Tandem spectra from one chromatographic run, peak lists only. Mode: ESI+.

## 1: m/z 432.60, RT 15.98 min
productMz = [71.0841, 75.0261, 85.0991, 87.0437, 89.0608, 133.0143, 133.0842, 149.0434, 150.0455, 151.0389, 151.0459, 239.1455, 286.2195, 287.2203, 311.2917, 328.2631, 329.2657, 338.3160, 338.3342, 338.3445, 360.2327, 402.2812]
int = [7, 13, 5, 7, 15, 13, 11, 100, 15, 8, 7, 8, 26, 5, 6, 22, 9, 5, 8, 7, 19, 7]

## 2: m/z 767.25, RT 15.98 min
productMz = [184.0718, 283.0521, 285.0490, 287.0410, 311.2917, 336.0523, 338.0488, 340.0461, 342.0414, 343.0074, 345.0035, 391.0472, 393.0525, 395.0433, 444.0635, 446.0512, 499.0488, 696.6380, 697.6286]
int = [92, 27, 45, 31, 42, 66, 100, 88, 33, 23, 28, 45, 35, 28, 30, 34, 27, 39, 25]

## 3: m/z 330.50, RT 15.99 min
productMz = [75.0248, 76.0251, 117.0726, 286.2194, 328.2630]
int = [100, 4, 18, 19, 7]

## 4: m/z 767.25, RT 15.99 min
productMz = [184.0717, 283.0520, 285.0466, 287.0457, 311.2891, 336.0496, 338.0514, 340.0486, 342.0414, 343.0073, 389.0581, 391.0471, 393.0524, 395.0376, 444.0486, 446.0512, 448.0464, 499.0519, 501.0485, 696.6418]
int = [61, 24, 41, 23, 28, 67, 100, 93, 29, 24, 22, 40, 37, 25, 42, 48, 30, 24, 21, 23]

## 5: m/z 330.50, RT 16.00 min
productMz = [75.0247, 76.0275, 117.0726, 242.2243, 286.2217, 287.2225, 328.2655]
int = [100, 4, 16, 4, 18, 6, 7]

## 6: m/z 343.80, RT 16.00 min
productMz = [75.0260, 75.0321, 83.0850, 87.0422, 89.0606, 117.0649, 117.0710, 117.0741, 133.0873, 230.2086, 242.2287, 286.2050, 286.2194, 287.2105, 287.2201, 287.2249, 287.2345, 288.2178, 288.2202, 338.3314, 338.3366, 338.3496]
int = [64, 9, 8, 8, 7, 7, 23, 25, 7, 10, 11, 32, 100, 11, 22, 21, 13, 9, 9, 12, 8, 8]

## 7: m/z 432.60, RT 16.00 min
productMz = [71.0828, 75.0223, 75.0260, 87.0422, 89.0580, 133.0125, 133.0873, 149.0156, 149.0260, 149.0432, 150.0402, 150.0488, 151.0422, 177.0440, 179.0447, 239.1497, 286.2170, 328.2681, 329.2630, 338.3418, 360.2379, 402.2896]
int = [11, 14, 17, 9, 26, 24, 14, 9, 15, 100, 17, 15, 11, 9, 11, 16, 34, 32, 11, 9, 19, 9]

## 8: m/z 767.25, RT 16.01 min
productMz = [184.0697, 283.0543, 285.0465, 287.0432, 336.0521, 338.0461, 338.0668, 340.0434, 342.0413, 344.9981, 389.0552, 391.0471, 393.0468, 395.0487, 442.0652, 444.0455, 446.0481, 448.0493, 497.0592, 499.0487, 501.0547]
int = [27, 20, 28, 20, 53, 100, 20, 71, 34, 17, 21, 50, 45, 22, 19, 48, 50, 31, 26, 30, 23]

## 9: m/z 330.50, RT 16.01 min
productMz = [75.0258, 76.0261, 77.0231, 117.0723, 117.0784, 242.2326, 286.2164, 287.2195, 287.2267, 328.2623]
int = [100, 7, 4, 18, 8, 6, 24, 7, 4, 8]

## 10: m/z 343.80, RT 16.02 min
productMz = [75.0246, 89.0604, 117.0708, 230.2103, 242.2326, 286.2212, 287.2172, 288.2101, 288.2197, 321.3176, 328.2623, 338.3412]
int = [61, 4, 26, 13, 11, 100, 29, 6, 8, 5, 4, 8]

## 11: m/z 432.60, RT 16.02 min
productMz = [71.0850, 75.0234, 87.0407, 89.0591, 133.0122, 133.0821, 149.0239, 149.0446, 150.0433, 151.0402, 179.0387, 239.1492, 286.2188, 287.2172, 328.2521, 328.2675, 329.2649, 329.2828, 338.3360, 360.2345, 361.2365, 402.2803]
int = [7, 21, 9, 20, 24, 13, 7, 100, 15, 12, 6, 13, 30, 7, 19, 28, 13, 7, 13, 18, 9, 8]

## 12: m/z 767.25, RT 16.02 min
productMz = [184.0713, 285.0435, 287.0355, 287.0475, 311.2934, 336.0489, 338.0480, 340.0479, 342.0380, 342.9987, 389.0629, 391.0575, 393.0488, 395.0396, 444.0506, 446.0533, 448.0395, 448.0544, 497.0551, 499.0541, 501.0507]
int = [44, 28, 19, 18, 17, 42, 100, 68, 26, 17, 17, 42, 42, 22, 49, 47, 33, 33, 22, 36, 31]

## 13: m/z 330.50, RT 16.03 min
productMz = [75.0246, 76.0261, 117.0739, 242.2261, 286.2190, 287.2221, 328.2625, 328.2676]
int = [100, 5, 16, 5, 21, 4, 6, 6]

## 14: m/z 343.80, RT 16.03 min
productMz = [69.0694, 71.0850, 75.0258, 117.0723, 230.2083, 230.2104, 230.2147, 242.2239, 242.2283, 242.2327, 286.2047, 286.2190, 286.2237, 286.2333, 287.2006, 287.2101, 287.2149, 287.2221, 287.2317, 288.2174, 338.3388, 338.3440]
int = [7, 6, 98, 33, 7, 7, 11, 8, 7, 8, 22, 100, 85, 27, 10, 10, 18, 22, 13, 9, 8, 9]

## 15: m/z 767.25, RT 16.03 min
productMz = [184.0713, 283.0468, 285.0413, 311.2886, 311.2986, 336.0491, 338.0457, 340.0455, 342.0435, 389.0464, 391.0466, 393.0435, 395.0483, 444.0509, 446.0506, 448.0488, 497.0429, 499.0544, 501.0542, 696.6485]
int = [100, 24, 27, 23, 23, 44, 89, 60, 25, 20, 44, 40, 20, 40, 46, 30, 20, 27, 21, 22]

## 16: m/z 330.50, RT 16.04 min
productMz = [75.0247, 76.0262, 117.0741, 242.2285, 286.2192, 287.2199, 328.2679]
int = [100, 7, 19, 5, 18, 5, 7]

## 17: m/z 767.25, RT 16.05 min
productMz = [184.0716, 283.0494, 285.0463, 287.0383, 336.0519, 338.0485, 340.0432, 342.0437, 389.0522, 391.0496, 393.0521, 395.0457, 442.0619, 444.0511, 446.0538, 448.0460, 497.0431, 497.0652, 499.0515, 501.0576]
int = [53, 21, 35, 17, 48, 100, 76, 31, 18, 41, 37, 20, 19, 38, 44, 34, 19, 22, 29, 23]

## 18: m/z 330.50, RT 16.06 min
productMz = [75.0261, 76.0251, 117.0726, 286.2217, 287.2249, 328.2706]
int = [100, 5, 16, 15, 5, 5]

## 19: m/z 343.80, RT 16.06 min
productMz = [69.0685, 75.0248, 76.0251, 77.0221, 89.0634, 117.0726, 230.2044, 230.2129, 242.2243, 286.2194, 287.2225, 288.2154, 328.2655, 338.3392]
int = [5, 100, 7, 5, 5, 25, 5, 7, 13, 68, 16, 7, 4, 9]

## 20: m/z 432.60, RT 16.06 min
productMz = [71.0852, 73.0273, 75.0261, 87.0436, 89.0607, 133.0125, 133.0825, 134.0132, 149.0208, 149.0432, 150.0420, 150.0489, 151.0405, 239.1454, 286.2217, 287.2153, 328.2629, 329.2578, 338.3340, 360.2379, 361.2398, 402.2895]
int = [6, 5, 14, 5, 11, 20, 13, 5, 6, 100, 14, 15, 7, 6, 25, 7, 23, 5, 8, 17, 6, 7]

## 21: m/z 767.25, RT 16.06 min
productMz = [184.0717, 283.0472, 285.0465, 287.0432, 336.0521, 338.0486, 340.0459, 342.0413, 389.0552, 391.0554, 393.0523, 395.0459, 444.0633, 446.0510, 448.0403, 497.0591, 499.0612, 501.0546]
int = [36, 21, 26, 19, 44, 100, 59, 30, 18, 36, 36, 21, 41, 45, 26, 25, 32, 25]

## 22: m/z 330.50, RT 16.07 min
productMz = [75.0260, 76.0262, 117.0725, 242.2329, 286.2215, 287.2175, 328.2652]
int = [100, 6, 16, 5, 22, 6, 8]

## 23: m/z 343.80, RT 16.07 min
productMz = [69.0696, 71.0828, 75.0260, 75.0321, 76.0250, 77.0245, 83.0863, 87.0461, 89.0566, 106.0830, 117.0725, 230.2106, 242.2263, 286.2239, 287.2199, 288.2176, 338.3285, 338.3363, 338.3493]
int = [5, 4, 100, 13, 9, 4, 5, 5, 6, 5, 33, 11, 12, 84, 29, 8, 4, 7, 7]

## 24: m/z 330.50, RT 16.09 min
productMz = [75.0260, 76.0263, 117.0726, 242.2306, 286.2190, 287.2221, 328.2650]
int = [100, 6, 21, 5, 24, 6, 7]

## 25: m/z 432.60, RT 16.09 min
productMz = [75.0260, 87.0436, 89.0580, 133.0108, 133.0856, 149.0431, 150.0436, 151.0404, 239.1494, 270.2428, 286.2190, 287.2197, 328.2599, 329.2701, 338.3387, 360.2320, 402.2917]
int = [11, 8, 12, 16, 14, 100, 14, 8, 6, 5, 31, 8, 27, 6, 8, 13, 7]

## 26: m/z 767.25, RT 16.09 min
productMz = [184.0715, 285.0485, 336.0542, 338.0456, 340.0428, 342.0382, 342.9988, 389.0574, 391.0492, 393.0489, 395.0397, 444.0566, 446.0533, 448.0515, 450.0392, 497.0551, 499.0509, 501.0475]
int = [33, 30, 48, 100, 74, 27, 27, 25, 54, 36, 22, 44, 57, 36, 20, 24, 30, 23]

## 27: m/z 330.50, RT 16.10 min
productMz = [75.0259, 76.0250, 117.0725, 286.2190, 287.2198, 328.2651]
int = [100, 6, 17, 15, 4, 5]

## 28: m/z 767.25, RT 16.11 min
productMz = [184.0715, 283.0469, 285.0461, 287.0357, 336.0491, 338.0509, 340.0508, 342.0331, 343.0042, 345.0029, 389.0547, 391.0466, 391.0605, 393.0435, 395.0426, 444.0449, 444.0627, 446.0535, 448.0606, 497.0554, 499.0575]
int = [100, 24, 43, 22, 55, 92, 77, 28, 23, 19, 19, 32, 35, 31, 20, 33, 37, 48, 32, 29, 35]

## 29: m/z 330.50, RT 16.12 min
productMz = [75.0260, 76.0250, 77.0233, 117.0725, 242.2262, 286.2189, 287.2173, 328.2625]
int = [100, 9, 5, 22, 7, 31, 9, 12]

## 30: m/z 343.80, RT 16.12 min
productMz = [75.0248, 75.0272, 77.0208, 89.0580, 117.0680, 117.0710, 117.0741, 230.2083, 230.2126, 230.2169, 242.2262, 242.2305, 286.2094, 286.2189, 286.2404, 287.2101, 287.2173, 287.2269, 287.2340, 328.2573, 338.3361, 338.3464]
int = [84, 62, 9, 7, 21, 21, 25, 7, 11, 9, 16, 10, 60, 100, 11, 25, 26, 17, 11, 7, 12, 7]

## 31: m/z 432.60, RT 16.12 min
productMz = [71.0840, 75.0248, 85.1003, 87.0435, 89.0593, 117.0725, 133.0108, 133.0840, 149.0431, 150.0435, 151.0404, 239.1450, 270.2497, 286.2189, 287.2221, 328.2625, 329.2676, 338.3412, 360.2132, 360.2400, 361.2339, 402.2804]
int = [6, 11, 5, 8, 14, 5, 15, 12, 100, 21, 7, 7, 5, 31, 8, 27, 6, 9, 8, 16, 5, 7]

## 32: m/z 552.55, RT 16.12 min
productMz = [73.0465, 89.0593, 133.0856, 177.1114, 207.0311, 223.0631, 224.0564, 224.0670, 266.9993, 268.0005, 281.0546, 282.0510, 283.0444, 283.2581, 297.0849, 355.0703, 356.0703, 357.0612, 357.0718, 371.1044, 372.0941, 373.0988]
int = [19, 19, 31, 12, 19, 62, 11, 14, 36, 11, 38, 14, 13, 17, 15, 100, 32, 22, 21, 78, 34, 26]

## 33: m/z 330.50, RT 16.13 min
productMz = [75.0248, 76.0238, 117.0710, 286.2191, 328.2626, 328.2728]
int = [100, 4, 16, 18, 5, 4]

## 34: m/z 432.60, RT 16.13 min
productMz = [71.0840, 75.0284, 87.0422, 89.0593, 133.0108, 133.0872, 149.0207, 149.0448, 150.0470, 151.0369, 151.0456, 177.1115, 239.1473, 286.2191, 287.2151, 328.2677, 329.2729, 338.3440, 360.2295, 360.2455, 402.2891, 427.3430]
int = [10, 15, 12, 16, 19, 13, 10, 100, 15, 6, 8, 7, 11, 23, 9, 29, 8, 10, 16, 18, 7, 9]

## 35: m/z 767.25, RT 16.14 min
productMz = [184.0754, 283.0493, 285.0486, 287.0430, 336.0544, 338.0509, 340.0456, 342.0435, 343.0094, 345.0003, 389.0492, 391.0494, 393.0463, 395.0399, 444.0509, 446.0506, 448.0487, 497.0523, 497.0648, 499.0512, 501.0510]
int = [27, 24, 28, 21, 51, 100, 80, 30, 19, 19, 19, 36, 35, 26, 40, 47, 34, 27, 25, 32, 25]

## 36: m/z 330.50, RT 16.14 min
productMz = [75.0247, 76.0274, 117.0725, 286.2193, 287.2201, 328.2604]
int = [100, 4, 19, 17, 6, 5]

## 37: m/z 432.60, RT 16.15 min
productMz = [71.0851, 75.0234, 87.0434, 89.0592, 133.0124, 133.0840, 149.0448, 150.0453, 151.0369, 214.1832, 239.1431, 286.2122, 287.2153, 328.2655, 329.2706, 338.3366, 360.2379, 402.2867, 427.3320]
int = [9, 13, 9, 22, 22, 15, 100, 22, 8, 9, 9, 30, 9, 33, 9, 9, 22, 9, 11]

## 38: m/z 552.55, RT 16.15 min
productMz = [73.0476, 89.0619, 133.0856, 177.1096, 207.0312, 223.0633, 224.0630, 266.9973, 267.0134, 268.0009, 281.0431, 281.0526, 282.0419, 282.0561, 283.2655, 297.0805, 355.0709, 356.0710, 357.0724, 371.0969, 372.0975, 373.0967]
int = [26, 19, 27, 12, 17, 70, 24, 35, 13, 10, 34, 39, 11, 12, 14, 12, 100, 32, 24, 83, 37, 22]

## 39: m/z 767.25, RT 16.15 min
productMz = [184.0716, 283.0448, 285.0417, 287.0432, 336.0521, 338.0487, 340.0486, 341.0012, 342.0361, 343.0098, 345.0060, 389.0469, 391.0471, 393.0496, 395.0432, 442.0563, 444.0634, 446.0512, 448.0523, 497.0467, 499.0519, 501.0580]
int = [32, 22, 32, 26, 51, 100, 73, 20, 37, 23, 18, 21, 51, 45, 25, 19, 50, 69, 33, 29, 44, 30]

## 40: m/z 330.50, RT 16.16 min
productMz = [75.0249, 76.0251, 117.0712, 242.2245, 286.2197, 287.2228, 328.2633]
int = [100, 5, 14, 4, 22, 5, 7]

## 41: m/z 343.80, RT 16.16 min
productMz = [69.0662, 71.0853, 75.0261, 76.0239, 77.0221, 83.0838, 88.0559, 117.0712, 230.2110, 242.2245, 242.2377, 286.1982, 286.2197, 286.2436, 287.2180, 288.2206, 328.2608, 338.3370]
int = [5, 5, 100, 7, 7, 5, 5, 29, 6, 9, 9, 7, 68, 6, 19, 5, 5, 7]

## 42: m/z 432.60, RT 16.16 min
productMz = [71.0841, 75.0249, 85.1003, 87.0436, 89.0581, 133.0126, 133.0826, 149.0227, 149.0451, 150.0438, 151.0389, 177.0423, 239.1478, 286.2054, 286.2197, 328.2684, 329.2659, 338.3344, 360.2356, 402.2815, 427.3265, 427.3382]
int = [12, 12, 8, 13, 24, 21, 15, 8, 100, 15, 8, 8, 15, 15, 24, 26, 11, 7, 30, 11, 14, 19]

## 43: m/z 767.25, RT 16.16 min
productMz = [184.0719, 283.0547, 285.0444, 287.0364, 336.0551, 338.0464, 340.0463, 342.0417, 343.0076, 389.0584, 391.0558, 393.0528, 395.0436, 444.0579, 446.0486, 448.0498, 497.0440, 499.0524, 501.0427]
int = [21, 18, 24, 16, 47, 100, 74, 28, 17, 21, 40, 38, 19, 46, 47, 34, 22, 29, 25]

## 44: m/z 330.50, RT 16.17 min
productMz = [75.0260, 76.0263, 117.0726, 242.2287, 286.2170, 287.2178, 328.2656]
int = [100, 5, 17, 4, 19, 5, 6]

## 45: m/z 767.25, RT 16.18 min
productMz = [184.0755, 283.0496, 285.0465, 287.0457, 336.0522, 338.0539, 340.0434, 342.0335, 342.0518, 343.0020, 389.0469, 391.0526, 393.0552, 395.0460, 442.0593, 444.0515, 446.0482, 448.0523, 497.0466, 499.0550, 501.0453, 501.0642]
int = [51, 24, 43, 21, 53, 100, 77, 31, 35, 25, 23, 57, 48, 23, 24, 56, 60, 40, 32, 42, 27, 26]

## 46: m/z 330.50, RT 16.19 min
productMz = [75.0246, 76.0261, 117.0724, 286.2166, 287.2222, 328.2626]
int = [100, 7, 18, 21, 5, 7]

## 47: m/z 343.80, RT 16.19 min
productMz = [69.0683, 74.0419, 75.0246, 75.0319, 76.0248, 83.0848, 87.0420, 117.0678, 230.2126, 242.2305, 286.2190, 287.2126, 287.2270, 288.2079, 328.2780, 338.3337]
int = [6, 9, 100, 21, 6, 5, 6, 17, 9, 13, 87, 16, 25, 9, 5, 8]

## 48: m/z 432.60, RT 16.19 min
productMz = [75.0246, 87.0407, 89.0591, 133.0139, 133.0822, 149.0429, 150.0451, 151.0420, 239.1494, 286.2190, 287.2150, 328.2601, 329.2652, 329.2754, 338.3466, 360.2375, 361.2422, 402.2835, 408.4090, 427.3228, 427.3374]
int = [10, 7, 19, 18, 13, 100, 18, 8, 8, 20, 8, 28, 7, 7, 8, 15, 7, 7, 6, 10, 11]

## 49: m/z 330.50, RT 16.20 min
productMz = [75.0259, 76.0262, 117.0725, 242.2285, 286.2216, 287.2176, 328.2679]
int = [100, 4, 16, 4, 16, 5, 6]

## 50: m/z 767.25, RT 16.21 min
productMz = [184.0735, 285.0439, 336.0519, 338.0459, 340.0432, 342.0385, 343.0018, 391.0468, 391.0580, 393.0493, 395.0485, 442.0620, 444.0512, 446.0538, 448.0431, 497.0589, 499.0484, 499.0641, 501.0450]
int = [51, 26, 52, 100, 72, 37, 24, 42, 44, 41, 23, 24, 45, 58, 43, 34, 30, 31, 30]

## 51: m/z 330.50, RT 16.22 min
productMz = [75.0259, 76.0262, 117.0725, 242.2285, 286.2191, 287.2127, 287.2246, 328.2703]
int = [100, 5, 19, 4, 23, 5, 7, 7]

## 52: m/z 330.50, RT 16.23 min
productMz = [75.0260, 76.0263, 117.0710, 242.2308, 286.2169, 287.2176, 328.2654]
int = [100, 5, 16, 4, 21, 7, 7]

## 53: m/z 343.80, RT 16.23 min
productMz = [69.0685, 71.0852, 75.0260, 76.0275, 77.0208, 87.0448, 117.0710, 117.0833, 118.0744, 230.2085, 242.2308, 243.2351, 286.2169, 287.2176, 287.2368, 288.2177, 328.2603, 338.3339, 338.3443]
int = [5, 4, 89, 5, 5, 5, 28, 5, 4, 9, 15, 4, 100, 24, 6, 5, 4, 5, 6]

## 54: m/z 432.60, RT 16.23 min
productMz = [75.0248, 87.0435, 89.0580, 133.0108, 133.0124, 133.0840, 133.0873, 149.0432, 149.0466, 150.0453, 151.0387, 151.0439, 239.1474, 286.2121, 286.2169, 286.2240, 286.2288, 328.2552, 328.2628, 328.2731, 360.2271, 360.2404]
int = [15, 10, 18, 14, 14, 15, 17, 93, 100, 18, 12, 13, 13, 17, 33, 34, 17, 16, 34, 22, 18, 18]

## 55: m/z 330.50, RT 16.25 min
productMz = [75.0260, 76.0251, 117.0726, 286.2192, 287.2175, 328.2653]
int = [100, 5, 17, 16, 4, 5]

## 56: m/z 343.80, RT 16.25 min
productMz = [75.0248, 76.0251, 77.0221, 83.0864, 117.0650, 117.0695, 117.0726, 117.0787, 230.2063, 230.2106, 242.2219, 242.2263, 242.2307, 242.2351, 286.2144, 286.2216, 287.2127, 287.2199, 287.2271, 287.2343, 338.3415, 338.3467]
int = [76, 8, 6, 6, 8, 16, 21, 8, 9, 9, 8, 13, 14, 12, 81, 100, 10, 28, 20, 8, 10, 7]

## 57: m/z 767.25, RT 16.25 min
productMz = [184.0735, 283.0446, 285.0415, 287.0454, 336.0467, 338.0484, 340.0431, 341.0088, 342.0436, 342.9938, 391.0523, 393.0520, 395.0372, 395.0512, 442.0410, 444.0480, 446.0536, 448.0459, 497.0524, 499.0576, 501.0416, 501.0637]
int = [36, 21, 32, 20, 46, 100, 67, 16, 33, 17, 42, 43, 17, 18, 17, 40, 50, 36, 23, 32, 18, 18]

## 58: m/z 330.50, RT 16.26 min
productMz = [75.0260, 76.0250, 117.0741, 242.2263, 286.2216, 287.2223, 328.2704]
int = [100, 5, 18, 5, 21, 6, 6]

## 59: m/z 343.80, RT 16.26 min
productMz = [69.0684, 75.0247, 76.0226, 76.0262, 77.0195, 77.0220, 88.0584, 117.0680, 117.0710, 117.0756, 117.0786, 242.2241, 242.2307, 242.2351, 286.2025, 286.2120, 286.2191, 286.2239, 286.2406, 287.2199, 287.2366, 338.3364]
int = [6, 100, 7, 7, 9, 6, 6, 17, 21, 12, 9, 11, 13, 8, 13, 53, 68, 61, 9, 19, 6, 6]

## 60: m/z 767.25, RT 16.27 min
productMz = [133.0856, 184.0735, 283.0423, 285.0463, 309.2738, 336.0518, 338.0510, 340.0457, 342.0436, 343.0017, 344.9952, 391.0495, 393.0436, 395.0400, 442.0529, 444.0600, 446.0567, 448.0519, 450.0366, 497.0493, 499.0640, 501.0480]
int = [28, 90, 22, 30, 28, 46, 100, 83, 35, 26, 21, 58, 55, 28, 31, 53, 59, 39, 23, 37, 31, 27]

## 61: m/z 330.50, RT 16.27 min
productMz = [75.0259, 76.0262, 117.0725, 242.2285, 286.2168, 287.2128, 287.2247, 328.2704]
int = [100, 4, 16, 6, 22, 5, 6, 7]

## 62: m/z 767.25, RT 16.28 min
productMz = [184.0715, 285.0463, 287.0431, 336.0519, 338.0485, 340.0432, 341.0010, 342.0489, 343.0096, 344.9900, 389.0550, 391.0524, 393.0465, 395.0429, 397.9977, 442.0709, 444.0601, 446.0449, 448.0461, 497.0621, 499.0579, 501.0482]
int = [73, 33, 20, 52, 100, 61, 21, 21, 33, 21, 35, 56, 63, 34, 19, 23, 57, 71, 49, 27, 37, 30]

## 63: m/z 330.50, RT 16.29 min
productMz = [75.0248, 76.0263, 117.0726, 242.2288, 286.2148, 287.2227, 328.2683]
int = [100, 5, 17, 5, 22, 6, 7]

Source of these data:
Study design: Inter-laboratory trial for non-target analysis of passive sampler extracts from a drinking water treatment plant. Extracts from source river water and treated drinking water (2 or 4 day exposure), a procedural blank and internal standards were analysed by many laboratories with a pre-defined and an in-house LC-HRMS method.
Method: in-house method, reversed-phase LC-HRMS
Run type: blank
Repository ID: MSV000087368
